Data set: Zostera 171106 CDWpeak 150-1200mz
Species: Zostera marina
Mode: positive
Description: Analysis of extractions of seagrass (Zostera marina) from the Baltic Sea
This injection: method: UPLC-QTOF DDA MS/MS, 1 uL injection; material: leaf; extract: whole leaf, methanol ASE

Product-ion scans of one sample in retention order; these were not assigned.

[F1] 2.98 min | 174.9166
      m/e     I (%)
 155.0984         4
 158.0013       100
 158.9507         9
 158.9584        30
 159.0001         5
 160.0518         3

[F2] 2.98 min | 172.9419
      m/e     I (%)
 154.9892         4
 158.0023       100
 158.9605        22
 158.9685         6

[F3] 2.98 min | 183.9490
      m/e     I (%)
 155.0886        67
 159.9811        98
 164.0154       100
 165.9169        89

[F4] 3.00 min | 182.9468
      m/e     I (%)
 153.0893        84
 155.0923       100
 167.0111        88
 181.1078        43

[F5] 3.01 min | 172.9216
      m/e     I (%)
 154.9580         5
 155.9714         4
 156.9645         5
 158.0016       100
 158.0106        26
 158.9579         4
 159.0755         5
 159.0956         3

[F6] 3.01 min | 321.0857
      m/e     I (%)
 184.0253        45
 191.1371        61
 208.1325        41
 213.8969        71
 217.0381        57
 234.8572        49
 238.8222        66
 238.8352       100
 243.1194        41
 252.8798        61
 261.8897        54
 262.8671        41
 265.8836        97
 279.0945        76
 280.9845        47
 284.0627        40
 287.1852        58
 303.1347        63

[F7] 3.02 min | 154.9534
      m/e     I (%)
 153.9598        11
 153.9929         8
 154.0012        12
 154.0169         4
 154.0351         2
 154.0656         2
 154.0808         2
 154.9555         2
 154.9631         3
 154.9907       100
 155.0331         5
 155.0760         2
 155.0880        14
 155.0955         5
 155.1184         2
 155.1309         3
 155.1457         5
 155.1553        12

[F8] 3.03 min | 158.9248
      m/e     I (%)
 157.9556         1
 157.9728         1
 158.0019        35
 158.0615         1
 158.0951       100
 158.1207         1
 158.1485         2
 158.1639         1
 158.9586         5
 158.9675         4
 159.0054         4
 159.0633         1
 159.0750         2
 159.0982        10
 159.1072         2
 159.1204         1
 159.1544         2
 159.1646         1

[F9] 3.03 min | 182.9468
      m/e     I (%)
 154.0965        72
 160.0222        46
 168.9776       100

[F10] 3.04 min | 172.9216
      m/e     I (%)
 154.9646         4
 155.0900         9
 155.9764         4
 156.9755         7
 158.0028       100
 158.9524         7
 158.9620        14

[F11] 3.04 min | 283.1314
      m/e     I (%)
 155.0039        19
 156.0156        19
 196.2440        17
 199.9991       100
 200.0132        17
 201.0050        10
 225.8699        12
 226.9262        32
 227.0689        12
 240.9754        11
 241.8860        27
 241.8936        13
 242.0047        14
 242.8887        12
 244.9851        14
 245.0055        11
 245.9015        12
 267.9647        20

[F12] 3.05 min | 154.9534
      m/e     I (%)
 151.9543       100

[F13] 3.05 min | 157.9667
      m/e     I (%)
 154.9941       100
 155.0412        40
 155.0539        46
 155.0623        60

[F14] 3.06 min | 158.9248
      m/e     I (%)
 155.1629        91
 156.0700       100

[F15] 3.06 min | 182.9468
      m/e     I (%)
 153.9578        27
 154.0986        62
 155.0833        69
 155.1053       100
 165.0416        27
 165.9221        59

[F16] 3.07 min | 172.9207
      m/e     I (%)
 153.9472         5
 154.9708        12
 155.0862         5
 158.0013       100
 158.9074         5
 158.9620        16

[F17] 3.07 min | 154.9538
      m/e     I (%)
 153.9964        21
 154.0842         3
 154.1150         6
 154.1231         4
 154.1592         4
 154.9555         3
 154.9660         5
 154.9873       100
 154.9944        41
 155.0289         6
 155.0684         3
 155.0870         3
 155.0941         5
 155.1158         5
 155.1231         8
 155.1469        22
 155.1570        31
 155.1659         5

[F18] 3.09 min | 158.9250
      m/e     I (%)
 158.0025        56
 158.0662         1
 158.0951       100
 158.1233         1
 158.1416         2
 158.1652         4
 158.9626         8
 158.9953         4
 159.0054         2
 159.0598         4
 159.0727         1
 159.0810         1
 159.0909         2
 159.0984         6
 159.1056        11
 159.1159         7
 159.1210         2
 159.1640         2

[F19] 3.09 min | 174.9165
      m/e     I (%)
 158.0026       100
 158.0493         4
 158.0943         4
 158.9627        30
 159.0037         6
 159.0806         7

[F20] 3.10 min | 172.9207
      m/e     I (%)
 156.9271         5
 157.9711         6
 158.0031       100
 158.9590        19
 159.0060         4

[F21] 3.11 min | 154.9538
      m/e     I (%)
 153.0676       100

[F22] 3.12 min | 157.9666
      m/e     I (%)
 156.9581         1
 156.9828         1
 157.0472         5
 157.0571         1
 157.0868         3
 157.0967         2
 157.1109         4
 158.0023        74
 158.0358         2
 158.0456         1
 158.0576         1
 158.0962       100
 158.1176         1
 158.1513         4
 158.1639         1

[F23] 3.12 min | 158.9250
      m/e     I (%)
 157.8631         1
 157.9793         1
 158.0023        72
 158.0405         1
 158.0670         1
 158.0958       100
 158.1485         1
 158.1649         2
 158.9610        13
 159.0043         5
 159.0243         2
 159.0406         1
 159.0526         2
 159.0702         3
 159.0806         3
 159.0953        22
 159.1163         7

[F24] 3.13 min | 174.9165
      m/e     I (%)
 158.0030       100
 158.9609        20
 160.0083         4
 160.1074         3

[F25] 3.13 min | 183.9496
      m/e     I (%)
 155.0842        96
 161.0641       100

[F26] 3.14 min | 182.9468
      m/e     I (%)
 151.0014        14
 155.0873       100
 161.0636        18
 161.0734        68
 165.9220        22
 167.0142        19

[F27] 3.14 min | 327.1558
      m/e     I (%)
 177.1122        28
 177.1235         8
 201.8792         7
 230.8838         7
 239.1418        10
 239.1528         9
 246.8637       100
 247.8625        12
 248.8590         6
 266.8815         9
 268.0107         7
 283.1773        17
 285.0297         6
 285.0995        27
 285.1112        13
 285.1714        27
 286.1121         6
 312.1131         8

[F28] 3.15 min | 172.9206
      m/e     I (%)
 155.0826         6
 155.0929         4
 155.9698         8
 158.0011       100
 158.9612        18
 159.0122         4

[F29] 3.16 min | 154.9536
      m/e     I (%)
 153.9646         8
 153.9894         3
 153.9966         4
 154.0285         7
 154.0639         3
 154.0724         3
 154.0896         3
 154.1333         4
 154.1551         4
 154.1621         3
 154.9538         3
 154.9897       100
 155.0539         4
 155.0697         9
 155.0908        15
 155.1210         4
 155.1555        12

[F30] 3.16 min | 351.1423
      m/e     I (%)
 153.0296        41
 229.9062        37
 230.8889        50
 252.8815       100
 254.8638        94
 269.0252        43
 271.8120        48
 271.8793        76
 272.8836        73
 280.9092        53
 295.8441        50
 295.8935        41
 309.2032        43
 310.0268        41
 310.1994        59
 311.8560        48
 322.0606        47
 346.3788        37

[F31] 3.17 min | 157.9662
      m/e     I (%)
 154.1069       100

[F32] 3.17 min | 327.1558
      m/e     I (%)
 177.1107         8
 177.1203         8
 201.8883        16
 244.8648         8
 245.8683         9
 246.8647       100
 247.8699        13
 247.8865        12
 247.9324         8
 248.8596        10
 250.8605         9
 266.8792        10
 268.8943        11
 285.0988        46
 285.1726        27
 285.8250         8
 286.1097         7
 287.1181         8

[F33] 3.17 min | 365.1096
      m/e     I (%)
 152.0618        28
 221.8694        46
 237.0332        27
 245.7904        38
 266.8841        30
 268.0219        28
 276.9246        36
 282.8330        29
 285.0982        59
 288.1302        28
 290.7599        30
 305.1522        39
 309.0836        87
 312.9598        44
 318.2108        57
 318.9215        60
 351.0023        37
 365.1073       100

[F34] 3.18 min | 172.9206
      m/e     I (%)
 154.9046         4
 154.9605         3
 158.0014       100
 158.9588         7

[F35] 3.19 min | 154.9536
      m/e     I (%)
 153.9964        10
 154.0787         3
 154.0869         5
 154.9917       100
 155.0616         3
 155.0734         3
 155.0910         3
 155.1136         3
 155.1240        17
 155.1545        20

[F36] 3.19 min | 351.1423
      m/e     I (%)
 200.0003        16
 233.0826        20
 233.1011        19
 250.9101        14
 252.8821        17
 254.8657        21
 254.8841        23
 267.0929        17
 269.0266        17
 272.8841       100
 281.9031        19
 284.8921        18
 294.8612        20
 294.8825        22
 302.7332        47
 309.0658        44
 311.0624        25
 313.9028        27

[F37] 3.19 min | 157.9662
      m/e     I (%)
 150.9628        79
 155.0705       100
 155.1329        79

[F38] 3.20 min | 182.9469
      m/e     I (%)
 151.9824        67
 155.0890       100
 156.9823        39
 158.1702        72
 160.9604        49
 167.0119        90
 168.9854        65
 179.0183        46

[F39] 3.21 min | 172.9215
      m/e     I (%)
 155.9713         5
 158.0026       100
 158.9598         4
 159.0071         4
 159.0722         4
 165.1790         3

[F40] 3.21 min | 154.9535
      m/e     I (%)
 151.0815        73
 154.9540       100

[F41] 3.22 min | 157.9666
      m/e     I (%)
 156.9034         1
 156.9880         1
 157.0042         1
 157.0501         4
 157.0593         1
 157.0729         2
 157.0865         5
 157.1005         1
 157.1100         4
 158.0015        52
 158.0956       100
 158.1185         1
 158.1459         3
 158.1563         2
 158.1905         1

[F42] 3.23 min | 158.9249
      m/e     I (%)
 158.0020        89
 158.0949       100
 158.1939         2
 158.9590         7
 158.9682         7
 159.0047         5
 159.0750         2
 159.1026        23
 159.1158         6
 159.1558         2

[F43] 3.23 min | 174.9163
      m/e     I (%)
 158.0012       100
 158.9604        19
 159.0808         3
 159.1052         9
 159.1119         4

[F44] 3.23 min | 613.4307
      m/e     I (%)
 159.1189        54
 161.1321        64
 189.1668        34
 199.1581        46
 215.1751        53
 259.2137        47
 261.2206        58
 283.2562        36
 333.2467        56
 335.2504        69
 337.2754       100
 373.3328        34
 425.9564        61
 464.3370        46
 471.3550        44
 483.9175        34
 538.4213        39
 595.4790        70

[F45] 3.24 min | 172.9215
      m/e     I (%)
 154.9680         6
 154.9772         5
 158.0022       100
 158.9526         7
 158.9614        20
 159.1048         6

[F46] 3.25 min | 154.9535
      m/e     I (%)
 153.9594         9
 153.9957        22
 154.1340         5
 154.9892       100
 155.0675         4
 155.0822         5
 155.0922        22
 155.1258        48
 155.1513         9

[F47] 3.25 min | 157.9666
      m/e     I (%)
 156.9666         1
 156.9769         1
 156.9991         1
 157.0167         1
 157.0305         1
 157.0459         2
 157.0536         3
 157.0618         1
 157.0811         3
 157.0890         3
 157.1028         2
 158.0018        48
 158.0097        12
 158.0424         2
 158.0488         2
 158.0952       100
 158.1487         2
 158.1567         5

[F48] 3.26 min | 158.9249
      m/e     I (%)
 157.0862       100

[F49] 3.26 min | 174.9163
      m/e     I (%)
 158.0023       100
 158.9622        24

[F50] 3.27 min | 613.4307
      m/e     I (%)
 173.1324        59
 185.1355        51
 201.1327        43
 217.2008        54
 241.1994        46
 259.1978        37
 263.2354        45
 269.1900        36
 299.2435        60
 335.2638        62
 336.2683        42
 337.2684        38
 351.2581        80
 369.3202        45
 521.4376       100
 522.4430        37
 595.4753        52
 596.4933        63

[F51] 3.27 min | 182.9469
      m/e     I (%)
 153.0603        33
 155.0905       100
 166.9724        65
 167.0075        39
 179.9976        48
 181.0246        33

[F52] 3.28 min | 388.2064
      m/e     I (%)
 177.0660        16
 177.1125        33
 205.1043         7
 206.9545        12
 213.0406         9
 213.1178        10
 216.9980         8
 223.1164         8
 229.1165         9
 260.8033         9
 267.8701         9
 268.7831        15
 274.8356        11
 306.8391        10
 333.7146         7
 348.8443        11
 371.2320       100
 372.2295        17

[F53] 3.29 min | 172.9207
      m/e     I (%)
 154.0221         3
 154.9597         7
 154.9810         5
 156.0148         4
 156.1422         7
 157.9967        56
 158.0030       100
 158.9619         8
 159.0016         3
 159.0098         4
 166.1280         4

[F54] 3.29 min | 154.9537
      m/e     I (%)
 153.0676       100

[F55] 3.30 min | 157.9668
      m/e     I (%)
 156.9632         1
 156.9936         2
 157.0468        11
 157.0800         9
 157.0889         5
 157.1076         3
 157.1308         2
 157.9716         2
 158.0027        78
 158.0348         2
 158.0602        21
 158.0970       100
 158.1537         4

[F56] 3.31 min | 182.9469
      m/e     I (%)
 153.0911        43
 155.0901        55
 164.0041        32
 164.0430       100
 170.9700        64
 172.7993        31
 181.1069        33

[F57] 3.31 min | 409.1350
      m/e     I (%)
 184.0112        54
 184.9827        60
 189.0219       100
 213.9915        35
 229.1856        31
 238.9115        60
 250.8809        31
 261.0569        32
 282.9560        50
 285.9659        38
 290.9090        56
 302.8695        56
 304.9261        37
 313.0133        34
 328.1722        35
 329.9422        32
 341.8821        34
 351.2101        41

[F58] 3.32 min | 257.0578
      m/e     I (%)
 155.0033        60
 170.9411        31
 174.9672        54
 176.0338        27
 176.0789        31
 176.9321        27
 176.9620        28
 177.9659        25
 187.0766        30
 188.9569        62
 191.9997        27
 214.9090        37
 216.0434        37
 216.9999        99
 217.0121       100
 219.0090        86
 219.0558        35
 219.9256        29

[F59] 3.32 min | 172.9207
      m/e     I (%)
 154.9641        10
 155.9677        10
 155.9774         4
 158.0028       100
 158.9561         5
 158.9615         7
 159.0231         5
 159.0942         4

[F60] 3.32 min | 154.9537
      m/e     I (%)
 153.0661       100

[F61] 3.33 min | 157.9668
      m/e     I (%)
 156.9623         1
 156.9916         3
 157.0136         1
 157.0516         6
 157.0808         3
 157.0935         4
 157.1033         1
 158.0022        62
 158.0310         1
 158.0595         2
 158.0955       100
 158.1477         2

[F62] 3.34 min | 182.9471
      m/e     I (%)
 153.0862        56
 155.0913       100
 167.0140        81
 167.0223        58
 168.9852        49
 180.8410        65

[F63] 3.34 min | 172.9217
      m/e     I (%)
 154.9615         3
 155.0858         4
 156.9688         6
 158.0022       100
 158.9583        10
 158.9668         3
 159.0089         8

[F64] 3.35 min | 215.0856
      m/e     I (%)
 154.9661         6
 155.0035         3
 172.9564       100
 172.9771        36
 173.9593         7
 173.9846         4
 174.9545        56
 175.9561         5
 177.0094         4
 177.1570         5
 215.0820         4

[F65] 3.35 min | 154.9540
      m/e     I (%)
 153.9579         4
 153.9924         9
 154.0008        16
 154.0138         7
 154.0459         2
 154.0896         4
 154.1252         2
 154.1612         2
 154.9642         9
 154.9901       100
 155.0371         2
 155.0624         2
 155.0819         2
 155.0932         6
 155.1054         2
 155.1182        16
 155.1266        54
 155.1369        11

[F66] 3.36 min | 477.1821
      m/e     I (%)
 239.2325        79
 241.1309        55
 243.9905        68
 252.8761        95
 271.7394        58
 278.2412        55
 287.9289        63
 293.1158       100
 319.0208        66
 331.1618        63
 331.3038        71
 339.7422        92
 349.1569        58
 353.8379        66
 366.7423        66
 370.9416        79
 423.2188        58
 434.1790        84

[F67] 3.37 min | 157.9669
      m/e     I (%)
 156.9689         1
 157.0020         2
 157.0434         2
 157.0683         1
 157.0760         1
 157.0899         3
 157.1028         4
 157.1114         1
 158.0017        50
 158.0468         1
 158.0959       100
 158.1475         1
 158.1630         2

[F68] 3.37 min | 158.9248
      m/e     I (%)
 158.0018        43
 158.0370         1
 158.0470         1
 158.0963       100
 158.1573         3
 158.1886         1
 158.9594         9
 158.9983         1
 159.0125         1
 159.0628         1
 159.0782         5
 159.0958        17
 159.1142         5

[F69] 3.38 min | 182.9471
      m/e     I (%)
 151.0123        68
 164.9796       100
 165.9768        74

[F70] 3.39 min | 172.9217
      m/e     I (%)
 149.9887         5
 154.9615         8
 155.9635         9
 155.9742         6
 158.0021       100
 158.9624         7
 159.1096         5

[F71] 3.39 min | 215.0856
      m/e     I (%)
 154.9628         3
 172.0659         4
 172.9554       100
 172.9723        22
 172.9811        19
 173.9536         6
 173.9760         8
 173.9853         5
 174.9522        65
 175.9563         4
 176.9568         5
 177.0052         5
 177.1599         3
 215.0842         5

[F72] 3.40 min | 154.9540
      m/e     I (%)
 153.9588         4
 153.9902         5
 153.9996         7
 154.0650         8
 154.0807         2
 154.1332         2
 154.1586         4
 154.9655         2
 154.9910       100
 155.0580         2
 155.0691         2
 155.0778         6
 155.0895         2
 155.1098        13
 155.1262        21
 155.1490         7
 155.1587        10

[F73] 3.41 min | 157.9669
      m/e     I (%)
 156.9682         1
 156.9843         1
 156.9914         1
 157.0041         1
 157.0472         4
 157.0665         1
 157.0741         1
 157.0812         2
 157.0905         4
 157.1062         2
 158.0027        54
 158.0721         1
 158.0959       100
 158.1197         2

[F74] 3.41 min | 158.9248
      m/e     I (%)
 158.0019        43
 158.0961       100
 158.9585         3
 158.9966         1
 159.0070         3
 159.0749         1
 159.0987        23
 159.1140         4
 159.1531         1
